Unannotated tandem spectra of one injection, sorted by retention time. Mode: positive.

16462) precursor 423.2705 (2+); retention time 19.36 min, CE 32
Peak m/z	RA
80.948	274
86.097	450
87.100	103
90.977	115
105.130	98
125.000	145
163.016	114
164.021	108
184.074	884
190.005	97
203.881	200
217.859	100
302.799	201
340.184	435
341.185	115
413.787	275
506.364	999
507.367	205

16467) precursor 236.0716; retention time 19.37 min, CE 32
Peak m/z	RA
51.940	184
83.930	159
106.944	154
106.964	222
107.962	999
108.959	281
125.972	351
127.968	150
130.944	130
174.006	875
175.998	246
176.023	402
194.001	146
204.016	124
207.968	162
208.051	189
221.953	175
222.029	129

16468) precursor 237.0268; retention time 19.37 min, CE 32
Peak m/z	RA
71.049	187
73.047	95
76.933	103
93.936	98
94.944	119
106.944	503
108.959	999
120.960	113
122.975	114
126.969	108
148.972	92
150.990	109
191.019	146
205.004	86
207.067	101
209.033	136
222.953	184
223.063	492

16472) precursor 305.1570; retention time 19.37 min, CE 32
Peak m/z	RA
51.940	112
67.935	199
84.938	64
201.866	221
202.873	544
203.880	180
216.890	78
217.857	60
218.868	609
219.875	212
220.884	764
221.884	82
230.867	66
234.900	130
242.905	105
276.850	68
290.963	218
305.158	999

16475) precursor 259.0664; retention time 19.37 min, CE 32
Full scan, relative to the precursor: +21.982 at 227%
Peak m/z	RA
51.940	44
67.935	77
102.948	43
167.019	99
170.117	47
183.015	51
185.030	322
197.029	140
201.024	73
201.865	110
203.881	59
213.028	57
215.040	999
218.868	227
219.877	215
220.882	68
227.055	90
245.051	965

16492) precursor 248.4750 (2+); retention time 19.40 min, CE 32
Peak m/z	RA
96.938	243
115.077	180
146.974	392
147.992	281
159.064	476
188.022	611
189.003	334
216.018	162
217.014	167
220.443	443
220.946	170
227.452	999
227.953	353
229.451	199
233.156	218
234.028	344
236.459	378
289.922	254

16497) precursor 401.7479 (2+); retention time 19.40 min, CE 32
Peak m/z	RA
57.070	625
71.086	684
79.484	268
83.086	310
84.222	259
95.086	308
109.101	374
122.103	273
183.009	254
213.953	373
214.940	279
215.959	581
216.957	869
271.983	626
272.982	293
283.264	999
312.300	794
365.905	331

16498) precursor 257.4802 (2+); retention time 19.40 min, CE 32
Peak m/z	RA
67.935	104
80.947	185
125.027	387
166.945	116
180.962	805
182.940	103
194.977	347
196.956	691
197.958	113
202.887	286
210.972	999
214.967	98
217.883	222
218.880	288
219.881	184
224.988	379
227.454	102
242.998	206

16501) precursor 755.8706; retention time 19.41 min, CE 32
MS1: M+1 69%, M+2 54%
Peak m/z	RA
59.838	825
70.798	653
75.590	702
80.948	892
97.004	581
114.270	682
302.784	999

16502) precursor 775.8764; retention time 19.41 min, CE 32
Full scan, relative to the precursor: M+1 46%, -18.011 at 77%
Peak m/z	RA
86.096	130
125.000	93
184.073	999
185.074	84
429.891	104
439.916	283
440.918	143
519.361	91
598.887	148

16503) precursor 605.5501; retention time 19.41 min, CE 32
Peak m/z	RA
55.055	94
57.070	210
67.054	138
69.070	180
71.086	178
81.070	235
83.086	178
85.101	134
93.070	58
95.086	330
97.101	162
109.101	196
111.117	102
121.101	125
123.117	96
135.117	95
265.254	94
605.552	999

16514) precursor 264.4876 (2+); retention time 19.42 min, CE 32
Peak m/z	RA
74.938	65
96.937	90
128.964	95
146.975	186
218.446	63
218.952	61
220.444	211
220.946	73
227.452	999
227.952	330
229.449	122
234.459	460
234.960	163
236.457	430
236.957	133
241.860	68
243.465	148
289.917	137

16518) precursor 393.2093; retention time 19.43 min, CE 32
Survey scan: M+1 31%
Peak m/z	RA
80.948	31
149.060	15
231.043	13
271.288	12
349.415	28
349.908	13
353.181	28
353.675	13
393.207	999

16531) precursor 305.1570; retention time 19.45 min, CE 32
Peak m/z	RA
51.940	116
67.935	202
84.938	54
201.865	228
202.873	566
203.880	176
216.890	98
218.868	631
219.875	230
220.884	874
221.884	74
230.866	74
234.900	151
242.904	105
276.851	64
277.854	53
290.962	224
305.158	999

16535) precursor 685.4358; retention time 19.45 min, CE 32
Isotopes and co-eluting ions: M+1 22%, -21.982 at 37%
Peak m/z	RA
80.948	11
184.077	8
317.208	55
685.432	999

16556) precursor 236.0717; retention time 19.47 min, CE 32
Peak m/z	RA
51.940	178
83.929	169
90.976	151
106.944	149
106.963	234
107.962	999
108.960	199
125.972	377
127.968	174
130.943	155
174.006	884
175.997	247
176.022	465
193.999	142
207.967	150
208.045	150
221.957	180
222.026	155

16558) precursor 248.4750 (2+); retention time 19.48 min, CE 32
Peak m/z	RA
96.938	170
146.975	328
147.991	282
159.065	340
186.006	188
188.022	612
189.008	250
216.018	147
217.012	185
220.444	353
227.452	999
227.954	389
229.452	175
233.154	178
234.032	306
236.457	433
236.958	170
289.919	271

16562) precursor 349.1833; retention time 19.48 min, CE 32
Peak m/z	RA
80.947	14
82.944	13
115.077	9
139.015	22
180.830	8
200.879	79
214.895	11
216.873	59
217.879	9
218.891	66
220.882	9
228.875	10
232.906	10
272.981	69
302.817	14
302.948	77
320.961	103
349.183	999

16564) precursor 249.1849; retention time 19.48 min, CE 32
Peak m/z	RA
96.938	23
115.075	14
146.975	38
147.991	47
152.986	14
161.096	13
189.004	36
202.987	16
203.028	14
217.013	17
218.868	16
220.945	14
227.953	49
229.953	14
233.153	95
235.016	27
236.958	15
249.186	999

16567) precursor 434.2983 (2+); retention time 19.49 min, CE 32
Peak m/z	RA
80.948	135
81.070	62
86.096	155
90.976	94
125.000	122
136.819	66
158.962	86
184.074	999
211.463	65
237.078	166
256.004	85
258.997	68
262.251	102
264.267	150
311.931	75
368.843	85
424.796	193
425.791	294

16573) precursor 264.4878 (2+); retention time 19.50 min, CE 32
Peak m/z	RA
57.935	51
74.937	71
96.938	95
128.964	77
146.975	169
209.878	64
218.447	63
220.444	199
220.943	74
227.452	999
227.952	286
229.450	112
234.459	460
234.960	159
236.457	368
236.956	154
243.464	147
289.918	132

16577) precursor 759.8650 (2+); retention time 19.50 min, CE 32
Peak m/z	RA
125.000	43
184.074	999
291.804	22
397.905	25
405.873	42
435.919	25
439.915	98
440.917	22
453.924	31
584.900	24
596.897	52
597.904	25
598.891	251
599.892	80
600.893	22
612.889	23
757.871	61
920.837	26

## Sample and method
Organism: Homo sapiens
Mass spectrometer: Thermo Q Exactive HF-X Orbitrap
This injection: material: seminal plasma; birth outcome: Not-live birth; clinical group: normal semen quality; chromatography: Reversed phase; Acquity UPLC HSS T3 C18 (100 x 2.1mm, 1.8um); seminal quality: NSQ
Dataset: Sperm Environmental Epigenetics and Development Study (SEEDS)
